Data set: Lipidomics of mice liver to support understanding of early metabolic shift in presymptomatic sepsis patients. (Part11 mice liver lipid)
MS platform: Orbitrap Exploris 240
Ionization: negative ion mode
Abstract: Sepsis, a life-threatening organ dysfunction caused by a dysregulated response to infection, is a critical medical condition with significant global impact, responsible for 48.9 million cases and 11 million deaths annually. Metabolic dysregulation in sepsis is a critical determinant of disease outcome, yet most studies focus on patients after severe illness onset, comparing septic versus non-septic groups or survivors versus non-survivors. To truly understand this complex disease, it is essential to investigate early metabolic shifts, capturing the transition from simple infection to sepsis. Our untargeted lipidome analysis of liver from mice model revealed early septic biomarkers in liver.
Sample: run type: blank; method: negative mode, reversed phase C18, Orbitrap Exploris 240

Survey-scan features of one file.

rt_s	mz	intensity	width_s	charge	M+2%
456	303.939	1.5e5	3	-	-
456	231.917	1.3e5	3	1	-
456	225.798	1.0e5	3	-	-
456	242.898	1.0e5	3	-	-
456	201.071	9.8e4	7	-	-
458	873.159	9.1e4	6	1	-
482	1021.197	5.8e5	9	1	68
482	313.078	1.0e5	9	-	-
483	1032.091	2.1e5	8	1	57
483	1042.120	9.6e4	7	1	50
484	1030.093	1.7e5	7	1	-
484	239.060	1.0e5	10	-	-
484	223.028	9.0e4	14	-	-
484	951.233	1.8e5	8	1	-
487	254.957	1.0e5	365	-	-
490	797.604	1.7e6	10	1	14
490	865.591	2.4e5	10	1	-
490	927.561	1.4e5	9	1	-
490	743.139	1.2e5	8	1	58
490	903.151	9.2e4	7	1	65
491	255.822	1.5e5	600	-	-
491	995.549	9.2e4	8	-	-
491	257.819	1.5e5	490	-	-
491	796.598	1.2e5	10	-	-
492	607.328	1.3e5	27	1	-
524	219.845	4.7e5	599	-	-
524	249.978	2.5e5	3	1	-
524	239.949	2.1e5	3	-	-
524	217.865	2.0e5	5	-	-
524	229.920	1.7e5	4	-	-
524	225.897	1.5e5	5	-	-
524	303.939	1.2e5	7	-	-
524	231.917	1.1e5	5	-	-
524	361.889	9.9e4	3	-	-
524	225.798	9.7e4	3	-	-
524	228.846	8.8e4	25	-	-
556	231.932	1.9e5	3	-	-
556	352.853	1.6e5	5	-	-
556	239.949	1.5e5	3	-	-
556	361.889	1.5e5	3	-	-
583	206.973	6.3e6	3	1	2
583	249.978	2.7e6	3	1	-
583	235.926	1.4e6	3	-	-
583	352.853	1.3e6	5	-	-
583	221.025	1.1e6	3	1	-
583	239.949	9.8e5	3	-	-
583	225.897	7.1e5	3	-	-
583	215.868	6.5e5	3	-	-
583	207.837	5.0e5	6	-	-
583	205.988	4.7e5	5	-	-
583	229.920	4.4e5	3	-	-
583	231.932	3.9e5	3	-	-
583	217.866	3.8e5	3	-	-
583	231.917	2.8e5	3	-	-
583	420.841	2.4e5	3	-	-
583	225.798	2.4e5	3	-	-
583	361.889	2.1e5	3	-	-
583	209.834	1.9e5	3	-	-
583	303.939	1.8e5	3	-	-
583	229.874	1.7e5	3	-	-
583	313.968	1.7e5	4	-	-
583	252.927	1.6e5	3	-	-
583	212.911	1.5e5	3	-	-
583	227.796	1.4e5	6	-	-
583	365.883	1.3e5	3	-	-
583	239.903	1.3e5	3	-	-
583	274.960	1.1e5	4	-	-
583	305.936	1.1e5	3	-	-
583	512.166	1.1e5	3	-	-
583	367.906	9.2e4	4	-	-
583	219.892	8.8e4	9	-	-
630	1025.252	9.8e4	10	-	-
631	1096.216	2.7e5	10	1	59
631	1106.110	1.3e5	11	1	64
631	1026.253	1.0e5	10	1	73
631	1104.112	9.6e4	11	1	-
632	1095.216	2.9e5	11	-	-
656	229.920	1.7e5	5	-	-
656	225.897	1.2e5	3	-	-
656	239.949	1.1e5	3	-	-
656	225.798	9.7e4	3	-	-
660	200.859	1.3e5	7	-	-
691	200.859	1.1e5	5	-	-
693	706.821	9.0e4	200	-	-
701	249.978	2.1e5	3	-	-
701	239.949	1.5e5	3	-	-
701	225.897	1.4e5	3	-	-
701	225.799	1.1e5	3	-	-
721	205.840	4.6e5	3	-	-
721	249.978	4.1e5	3	1	-
721	235.926	3.6e5	3	-	-
721	215.868	3.4e5	3	-	-
721	239.949	2.7e5	3	-	-
721	352.853	2.6e5	5	-	-
721	225.897	2.3e5	3	-	-
721	229.920	2.2e5	3	-	-
721	217.866	2.1e5	3	-	-
721	231.917	1.4e5	3	-	-
721	225.798	1.1e5	7	-	-
721	241.946	1.0e5	4	-	-
